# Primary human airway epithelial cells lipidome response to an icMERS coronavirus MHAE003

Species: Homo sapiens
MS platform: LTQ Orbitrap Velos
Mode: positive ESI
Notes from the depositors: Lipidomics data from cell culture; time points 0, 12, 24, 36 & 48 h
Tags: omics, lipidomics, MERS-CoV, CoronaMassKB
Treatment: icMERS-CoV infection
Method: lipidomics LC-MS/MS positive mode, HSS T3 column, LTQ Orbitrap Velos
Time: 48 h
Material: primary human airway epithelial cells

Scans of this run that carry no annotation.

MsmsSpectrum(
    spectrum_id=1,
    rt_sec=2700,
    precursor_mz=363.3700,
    peakList={99.1175: 313, 109.0879: 90, 111.1422: 76, 121.0576: 44, 135.1799: 55, 137.1454: 97, 149.1248: 243, 163.1803: 88, 167.1952: 46, 177.2086: 72, 179.1584: 57, 223.2685: 31, 245.2855: 57, 247.2133: 421, 265.2637: 185, 266.3151: 71, 303.3436: 84, 307.3734: 158, 328.3909: 31, 345.3885: 1000, 346.3389: 103}
)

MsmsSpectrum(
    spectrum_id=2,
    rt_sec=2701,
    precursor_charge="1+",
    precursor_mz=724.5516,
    peakList={184.0728: 764, 243.2804: 11, 335.3120: 303, 361.3531: 24, 364.3861: 71, 386.4406: 131, 390.3738: 1000, 458.4439: 24, 480.5305: 13, 541.6042: 70, 583.6393: 175, 599.7109: 11, 625.6970: 30, 626.7618: 24, 664.7042: 17, 665.6216: 392, 666.6466: 17, 689.7517: 12, 705.7916: 25, 706.7268: 232, 707.7074: 32}
)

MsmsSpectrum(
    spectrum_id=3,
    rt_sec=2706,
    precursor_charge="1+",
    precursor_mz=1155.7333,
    peakList={356.1002: 116, 387.3440: 51, 423.1855: 110, 666.9009: 145, 676.5452: 194, 700.7145: 244, 773.6398: 183, 782.6338: 77, 785.5720: 312, 827.6569: 162, 865.2178: 183, 870.1327: 91, 946.1547: 292, 957.5793: 210, 978.9948: 106, 984.2216: 284, 1059.2117: 51, 1095.4121: 185, 1097.7389: 362, 1111.9995: 135, 1114.7406: 110, 1124.1803: 114, 1138.1169: 1000, 1141.1703: 113}
)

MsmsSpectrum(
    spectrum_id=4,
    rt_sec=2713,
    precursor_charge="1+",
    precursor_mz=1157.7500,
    peakList={255.3152: 1000, 343.3956: 15, 387.3672: 29, 403.6920: 13, 409.4583: 13, 415.4834: 28, 497.5961: 21, 532.7159: 14, 542.5570: 21, 549.7339: 12, 579.6511: 13, 581.6055: 29, 646.9358: 16, 647.8646: 19, 692.7683: 16, 701.8395: 14, 718.7987: 14, 871.8013: 30, 885.9474: 19, 886.9479: 14, 894.0317: 14, 930.9059: 13, 972.8728: 18, 986.4442: 11, 996.0472: 17, 1026.2076: 13, 1059.2372: 28, 1088.2102: 15, 1098.3153: 24, 1113.7009: 12, 1139.6139: 46, 1141.1143: 256}
)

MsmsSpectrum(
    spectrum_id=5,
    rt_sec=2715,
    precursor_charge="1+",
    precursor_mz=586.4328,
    peakList={199.2108: 54, 232.2463: 42, 233.1948: 39, 248.2745: 91, 320.1797: 882, 330.3050: 69, 339.0414: 70, 340.4100: 211, 341.3606: 273, 347.4251: 49, 355.2884: 47, 397.4515: 61, 418.9094: 44, 441.4509: 70, 445.5206: 145, 450.4172: 44, 454.6921: 46, 480.7368: 125, 484.4326: 58, 491.6980: 41, 505.6081: 53, 514.4562: 66, 522.8724: 61, 523.6982: 120, 524.6445: 57, 528.6692: 164, 529.5917: 65, 530.6177: 240, 540.6813: 50, 541.6076: 133, 549.6260: 50, 550.7959: 78, 551.6304: 110, 567.8447: 276, 568.6920: 1000, 569.5837: 711}
)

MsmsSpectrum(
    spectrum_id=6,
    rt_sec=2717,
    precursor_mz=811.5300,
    peakList={184.1965: 826, 186.1648: 82, 338.2204: 113, 353.2130: 100, 399.4907: 91, 441.5347: 84, 449.3457: 80, 473.3852: 137, 475.4656: 142, 481.3560: 330, 498.7353: 83, 499.4379: 267, 543.8431: 79, 551.6373: 91, 555.4113: 81, 575.6642: 98, 624.7912: 88, 626.7239: 407, 628.6585: 89, 644.7480: 93, 657.7067: 213, 670.7632: 172, 707.9872: 84, 726.7319: 94, 729.7031: 89, 748.7545: 126, 751.1564: 130, 752.0634: 242, 753.2716: 250, 753.9196: 134, 766.2457: 110, 768.2943: 130, 775.9329: 90, 791.3964: 83, 793.8146: 980, 794.8707: 1000}
)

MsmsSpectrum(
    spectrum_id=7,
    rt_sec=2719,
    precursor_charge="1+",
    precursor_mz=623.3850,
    peakList={399.1352: 85, 455.1975: 612, 511.2605: 1000, 567.3228: 234, 623.3836: 17}
)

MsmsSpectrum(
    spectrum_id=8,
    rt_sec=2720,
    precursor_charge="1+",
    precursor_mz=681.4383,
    peakList={184.1682: 104, 228.2834: 57, 258.3156: 41, 309.3781: 53, 341.4174: 398, 363.3066: 68, 367.7127: 35, 375.3743: 28, 419.3799: 107, 423.4355: 651, 424.4815: 1000, 425.4860: 279, 431.2890: 29, 475.5374: 61, 537.9844: 30, 541.6241: 66, 569.6386: 430, 570.4653: 30, 587.6469: 29, 600.6350: 27, 605.5353: 41, 617.8090: 63, 618.7944: 31, 620.7521: 29, 621.8010: 44, 622.8058: 30, 623.7885: 51, 624.8311: 60, 625.6497: 152, 635.7422: 57, 637.6158: 30, 658.6691: 29, 663.0173: 147, 663.7491: 297, 664.7062: 79, 672.2034: 30}
)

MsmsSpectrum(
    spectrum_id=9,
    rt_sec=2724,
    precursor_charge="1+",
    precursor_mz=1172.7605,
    peakList={519.2673: 116, 577.9401: 253, 578.9390: 374, 623.7041: 183, 624.5380: 148, 649.8006: 83, 701.3403: 217, 709.8784: 111, 717.1667: 78, 756.3907: 285, 804.0459: 138, 823.9069: 208, 825.0667: 151, 854.8721: 269, 881.0359: 139, 891.5403: 238, 892.6957: 110, 898.8782: 226, 918.9615: 98, 922.0455: 202, 928.8513: 212, 930.8770: 245, 965.9790: 166, 969.0463: 262, 992.9153: 202, 1012.0209: 191, 1014.8308: 75, 1059.2360: 293, 1061.5118: 143, 1084.9734: 156, 1109.2260: 76, 1113.0029: 78, 1128.8655: 195, 1135.3206: 388, 1145.3269: 123, 1155.1514: 1000}
)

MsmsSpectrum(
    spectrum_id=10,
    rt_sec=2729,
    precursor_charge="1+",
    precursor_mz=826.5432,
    peakList={184.1324: 1000, 184.9046: 40, 287.1722: 35, 330.3121: 19, 372.2283: 28, 408.7453: 25, 437.4615: 25, 467.6862: 20, 504.8721: 19, 508.1504: 18, 544.4039: 47, 619.7937: 29, 641.7944: 218, 643.8416: 46, 644.4659: 21, 655.5999: 32, 685.8469: 45, 697.6722: 34, 703.8051: 28, 724.7980: 28, 725.9170: 37, 728.7560: 35, 738.9246: 26, 739.8251: 65, 750.7277: 23, 759.1294: 35, 763.8563: 23, 766.7472: 19, 767.8295: 76, 782.2094: 18, 783.8466: 27, 790.8983: 37, 792.9210: 33, 804.5812: 18, 808.6893: 297, 809.6154: 30}
)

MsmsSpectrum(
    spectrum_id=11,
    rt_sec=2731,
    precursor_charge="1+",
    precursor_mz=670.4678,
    peakList={251.1955: 18, 341.2680: 13, 411.4529: 20, 413.4832: 103, 501.5296: 18, 503.5095: 11, 515.5228: 44, 517.5538: 36, 519.4973: 132, 533.5165: 100, 607.6097: 101, 624.9567: 44, 625.6118: 1000, 626.2524: 39}
)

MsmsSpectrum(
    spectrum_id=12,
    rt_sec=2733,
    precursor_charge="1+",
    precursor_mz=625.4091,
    peakList={171.1174: 13, 201.1528: 41, 215.1025: 21, 231.2184: 15, 233.0851: 15, 249.2833: 18, 251.1605: 109, 267.2897: 14, 269.2430: 11, 341.2750: 77, 387.3163: 75, 393.4137: 25, 411.4594: 83, 503.5147: 69, 515.4966: 313, 516.5121: 18, 517.5281: 403, 532.8877: 24, 533.5021: 416, 534.1314: 16, 569.5056: 73, 607.5722: 1000, 608.3949: 41}
)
